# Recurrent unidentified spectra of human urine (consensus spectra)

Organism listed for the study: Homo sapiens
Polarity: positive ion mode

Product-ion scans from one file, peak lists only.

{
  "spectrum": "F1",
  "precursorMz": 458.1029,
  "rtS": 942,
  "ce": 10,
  "m_z": [458.1027, 301.0496, 265.1435, 283.0394, 170.0600, 319.0598, 247.1327],
  "int": [1.000, 0.032, 0.026, 0.024, 0.019, 0.015, 0.006]
}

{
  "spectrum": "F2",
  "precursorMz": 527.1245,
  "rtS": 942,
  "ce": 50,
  "m_z": [170.0601, 228.0333, 257.0598, 275.0703, 301.0497, 283.0392, 319.0604, 239.0493, 246.0441, 115.0543, 142.0652, 239.0955, 293.0811],
  "int": [1.000, 0.276, 0.181, 0.159, 0.102, 0.065, 0.053, 0.047, 0.046, 0.039, 0.038, 0.029, 0.024]
}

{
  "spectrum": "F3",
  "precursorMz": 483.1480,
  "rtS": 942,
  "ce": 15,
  "m_z": [307.1155, 483.1479],
  "int": [1.000, 0.301]
}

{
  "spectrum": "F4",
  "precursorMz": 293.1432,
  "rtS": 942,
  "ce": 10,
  "m_z": [293.1431],
  "int": [1.000]
}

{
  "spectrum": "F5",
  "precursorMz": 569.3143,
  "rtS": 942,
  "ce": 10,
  "m_z": [569.3144],
  "int": [1.000]
}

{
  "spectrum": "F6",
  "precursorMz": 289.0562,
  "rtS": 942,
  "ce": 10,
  "m_z": [289.0562, 271.0986, 171.1380, 271.1701, 220.9348],
  "int": [1.000, 0.016, 0.012, 0.012, 0.007]
}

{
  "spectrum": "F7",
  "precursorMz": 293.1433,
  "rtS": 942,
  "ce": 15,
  "m_z": [293.1432, 271.1301],
  "int": [1.000, 0.014]
}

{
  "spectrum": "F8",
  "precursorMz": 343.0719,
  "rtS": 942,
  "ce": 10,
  "m_z": [343.0711, 301.0496, 319.0603, 283.0387, 167.1067, 170.0600, 299.0816, 302.0095, 317.0929, 320.0200, 299.0465, 322.0602, 121.1012, 114.0664],
  "int": [1.000, 0.239, 0.156, 0.057, 0.051, 0.021, 0.020, 0.017, 0.016, 0.016, 0.016, 0.015, 0.013, 0.007]
}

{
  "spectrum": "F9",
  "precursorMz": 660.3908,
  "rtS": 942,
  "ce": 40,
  "m_z": [114.0664, 170.0603],
  "int": [1.000, 0.030]
}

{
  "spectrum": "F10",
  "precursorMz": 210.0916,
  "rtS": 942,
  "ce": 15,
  "m_z": [210.0916, 186.9831, 182.0969, 168.9725, 158.9882, 164.0822],
  "int": [1.000, 0.081, 0.023, 0.023, 0.019, 0.005]
}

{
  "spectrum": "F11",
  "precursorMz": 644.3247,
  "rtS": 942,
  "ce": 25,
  "m_z": [114.0666],
  "int": [1.000]
}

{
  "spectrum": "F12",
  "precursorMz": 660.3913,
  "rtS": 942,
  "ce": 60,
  "m_z": [114.0663, 170.0600, 86.0713, 104.0819],
  "int": [1.000, 0.031, 0.017, 0.011]
}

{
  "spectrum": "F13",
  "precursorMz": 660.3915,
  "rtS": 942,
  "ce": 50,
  "m_z": [114.0663, 170.0601],
  "int": [1.000, 0.031]
}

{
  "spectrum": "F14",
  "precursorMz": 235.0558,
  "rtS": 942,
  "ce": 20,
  "m_z": [235.0558, 100.0390, 153.1123, 91.0540, 136.0748],
  "int": [1.000, 0.184, 0.026, 0.025, 0.024]
}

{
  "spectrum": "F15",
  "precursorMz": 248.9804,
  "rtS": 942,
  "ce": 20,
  "m_z": [169.0231, 226.9541, 248.9805, 208.9436, 184.0039, 203.9382, 225.0799, 243.0904, 183.9661, 85.0275, 206.9822, 201.9767, 170.0265, 226.0265],
  "int": [1.000, 0.236, 0.157, 0.095, 0.084, 0.070, 0.064, 0.059, 0.052, 0.048, 0.047, 0.044, 0.035, 0.031]
}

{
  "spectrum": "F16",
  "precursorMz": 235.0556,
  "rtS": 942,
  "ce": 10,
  "m_z": [235.0556, 100.0389, 136.0745],
  "int": [1.000, 0.223, 0.035]
}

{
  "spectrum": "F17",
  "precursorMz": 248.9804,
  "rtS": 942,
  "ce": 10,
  "m_z": [248.9804, 169.0231, 226.9539, 206.9822, 208.9435, 225.0801, 226.0262, 243.0903, 208.9774, 207.0190, 225.0305, 85.0275, 231.1015, 208.0162],
  "int": [1.000, 0.303, 0.217, 0.091, 0.087, 0.049, 0.048, 0.041, 0.026, 0.024, 0.022, 0.021, 0.020, 0.019]
}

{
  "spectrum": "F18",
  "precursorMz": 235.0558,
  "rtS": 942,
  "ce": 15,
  "m_z": [235.0558, 100.0390, 136.0747, 153.1123, 217.1207],
  "int": [1.000, 0.258, 0.026, 0.021, 0.013]
}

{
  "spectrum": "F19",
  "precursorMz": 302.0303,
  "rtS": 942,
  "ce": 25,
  "m_z": [147.0429, 226.9990, 119.0485],
  "int": [1.000, 0.206, 0.030]
}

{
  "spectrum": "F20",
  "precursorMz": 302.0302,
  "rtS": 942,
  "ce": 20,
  "m_z": [147.0429, 226.9989, 116.0698],
  "int": [1.000, 0.562, 0.014]
}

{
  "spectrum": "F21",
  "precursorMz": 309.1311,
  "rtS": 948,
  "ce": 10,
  "m_z": [309.1311, 178.2293, 291.1949, 278.0276, 291.1216, 299.1819, 63.0926, 231.1060, 237.8972, 177.2235, 138.1249, 298.0288, 204.9800, 73.9081],
  "int": [1.000, 0.029, 0.024, 0.022, 0.019, 0.016, 0.016, 0.016, 0.016, 0.015, 0.015, 0.015, 0.014, 0.010]
}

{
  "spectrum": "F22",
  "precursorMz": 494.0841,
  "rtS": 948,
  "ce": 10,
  "m_z": [494.0838, 318.0517, 114.0654, 120.0800],
  "int": [1.000, 0.041, 0.014, 0.009]
}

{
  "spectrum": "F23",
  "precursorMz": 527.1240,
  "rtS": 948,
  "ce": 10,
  "m_z": [527.1237, 301.0500, 170.0599, 292.0392, 415.9286, 381.4602, 406.1376, 358.0727, 473.7116, 240.8634, 296.0449, 157.8432, 55.9792, 135.1093],
  "int": [1.000, 0.023, 0.018, 0.013, 0.013, 0.013, 0.013, 0.013, 0.013, 0.012, 0.012, 0.012, 0.012, 0.012]
}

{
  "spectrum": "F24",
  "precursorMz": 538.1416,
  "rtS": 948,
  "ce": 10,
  "m_z": [538.1409, 362.1087, 327.9708, 408.9840, 81.8996, 195.0196, 318.3348, 426.0570, 232.0217, 75.9036, 276.3419, 80.0981, 53.0252, 429.9525],
  "int": [1.000, 0.175, 0.014, 0.014, 0.014, 0.013, 0.013, 0.013, 0.013, 0.013, 0.013, 0.012, 0.012, 0.012]
}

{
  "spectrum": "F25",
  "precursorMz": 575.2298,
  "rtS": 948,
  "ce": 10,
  "m_z": [575.2286, 178.2273, 193.1378, 521.2609, 393.1388, 300.8512, 112.9017, 180.8158, 152.9976, 550.5754, 227.7564, 151.0542],
  "int": [1.000, 0.107, 0.069, 0.062, 0.060, 0.060, 0.058, 0.057, 0.055, 0.054, 0.053, 0.032]
}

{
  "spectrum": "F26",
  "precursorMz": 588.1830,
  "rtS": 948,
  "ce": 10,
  "m_z": [588.1839, 316.9271, 182.8342, 253.3121, 82.0359, 178.2262, 429.9884, 471.9983, 415.7827, 364.2332, 123.0053, 150.0600, 60.0662, 415.8114],
  "int": [1.000, 0.066, 0.066, 0.065, 0.062, 0.061, 0.061, 0.060, 0.058, 0.057, 0.055, 0.049, 0.047, 0.044]
}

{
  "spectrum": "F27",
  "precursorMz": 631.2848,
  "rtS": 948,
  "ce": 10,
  "m_z": [585.2796, 178.2278, 481.0534, 631.2853, 323.0326, 279.8175, 348.2748, 352.1028, 610.0034, 107.9666, 561.7272, 287.9690, 429.7675, 240.0758],
  "int": [1.000, 0.115, 0.110, 0.072, 0.057, 0.053, 0.052, 0.050, 0.050, 0.050, 0.049, 0.049, 0.049, 0.048]
}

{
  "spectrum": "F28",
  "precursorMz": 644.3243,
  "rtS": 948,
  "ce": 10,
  "m_z": [114.0665, 644.3246, 178.2266, 379.9892, 67.9614, 113.9244, 618.2781, 274.2233, 123.1146, 365.9481, 157.9729, 68.8952, 78.1078, 402.9008],
  "int": [1.000, 0.435, 0.107, 0.032, 0.031, 0.030, 0.030, 0.029, 0.026, 0.024, 0.017, 0.017, 0.016, 0.016]
}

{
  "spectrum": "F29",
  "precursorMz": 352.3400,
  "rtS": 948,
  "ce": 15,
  "m_z": [329.3243, 352.3402, 311.3147, 93.0368, 75.0262, 178.2262, 312.0407, 329.0907, 114.0662, 91.0576, 176.0708, 335.1256, 133.1046, 334.2415],
  "int": [1.000, 0.668, 0.101, 0.066, 0.045, 0.044, 0.042, 0.039, 0.038, 0.034, 0.034, 0.033, 0.032, 0.030]
}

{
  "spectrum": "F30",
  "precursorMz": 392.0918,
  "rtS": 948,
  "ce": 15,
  "m_z": [392.0908, 351.0274, 369.0369, 328.1284, 244.0269, 149.0230, 85.9437, 215.9606, 295.0821, 117.0822, 181.1225, 115.1431, 337.1781, 149.0713],
  "int": [1.000, 0.123, 0.058, 0.044, 0.038, 0.029, 0.023, 0.021, 0.020, 0.020, 0.020, 0.019, 0.019, 0.017]
}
